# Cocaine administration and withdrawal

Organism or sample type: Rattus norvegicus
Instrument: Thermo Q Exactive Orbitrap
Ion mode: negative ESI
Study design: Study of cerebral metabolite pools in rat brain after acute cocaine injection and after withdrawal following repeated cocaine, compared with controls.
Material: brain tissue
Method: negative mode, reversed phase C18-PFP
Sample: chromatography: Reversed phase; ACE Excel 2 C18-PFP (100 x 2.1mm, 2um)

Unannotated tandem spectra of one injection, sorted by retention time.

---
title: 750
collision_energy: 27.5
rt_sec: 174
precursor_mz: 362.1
mzs: [197.9, 199.1, 200.0, 270.1, 271.1, 272.0, 302.1, 313.1, 314.1, 344.0]
intensities: [5, 7, 23, 16, 41, 100, 5, 29, 52, 4]

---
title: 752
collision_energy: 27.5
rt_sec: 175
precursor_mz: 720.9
mzs: [240.1, 269.9, 282.2, 294.1, 300.1, 312.1, 360.0]
intensities: [1, 24, 1, 3, 1, 11, 100]

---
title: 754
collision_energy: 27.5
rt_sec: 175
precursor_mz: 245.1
mzs: [201.1]
intensities: [100]

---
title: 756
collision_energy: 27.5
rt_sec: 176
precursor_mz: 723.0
mzs: [269.9, 271.0, 272.1, 294.1, 295.1, 312.0, 313.1, 360.1, 361.1, 362.0]
intensities: [24, 8, 2, 3, 1, 12, 4, 100, 47, 6]

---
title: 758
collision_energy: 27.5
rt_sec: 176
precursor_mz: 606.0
mzs: [198.1, 270.1, 312.1, 360.0, 414.0]
intensities: [12, 16, 7, 100, 1]

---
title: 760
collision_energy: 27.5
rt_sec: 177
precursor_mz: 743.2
mzs: [270.0, 292.0, 360.1, 419.1, 491.2, 563.2, 581.1, 582.1, 653.1, 654.1]
intensities: [7, 7, 8, 5, 11, 13, 69, 10, 100, 10]

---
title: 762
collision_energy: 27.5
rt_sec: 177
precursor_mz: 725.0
mzs: [270.0, 271.1, 272.1, 273.1, 312.2, 314.0, 360.0, 361.1, 362.1, 363.1]
intensities: [21, 10, 20, 8, 7, 6, 79, 41, 100, 30]

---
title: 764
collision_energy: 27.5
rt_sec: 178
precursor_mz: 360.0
mzs: [198.1, 240.2, 270.0, 282.2, 300.0, 312.0, 324.1, 342.1]
intensities: [22, 1, 100, 3, 5, 39, 6, 6]

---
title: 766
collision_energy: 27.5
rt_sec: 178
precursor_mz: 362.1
mzs: [198.9, 200.1, 270.0, 271.0, 272.0, 313.0, 314.0, 326.1, 343.0, 344.1]
intensities: [6, 23, 14, 47, 100, 25, 41, 8, 6, 8]

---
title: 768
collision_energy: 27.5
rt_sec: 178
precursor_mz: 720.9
mzs: [239.9, 270.0, 282.1, 294.1, 300.1, 312.0, 324.1, 342.0, 360.1, 709.7]
intensities: [1, 23, 1, 3, 1, 8, 2, 1, 100, 1]

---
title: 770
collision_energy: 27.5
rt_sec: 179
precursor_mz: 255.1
mzs: [211.2, 212.1, 213.1, 240.0, 241.1, 255.1]
intensities: [4, 27, 4, 100, 13, 9]

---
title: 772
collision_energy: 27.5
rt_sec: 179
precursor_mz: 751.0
mzs: [255.1, 375.2, 631.1]
intensities: [37, 100, 2]
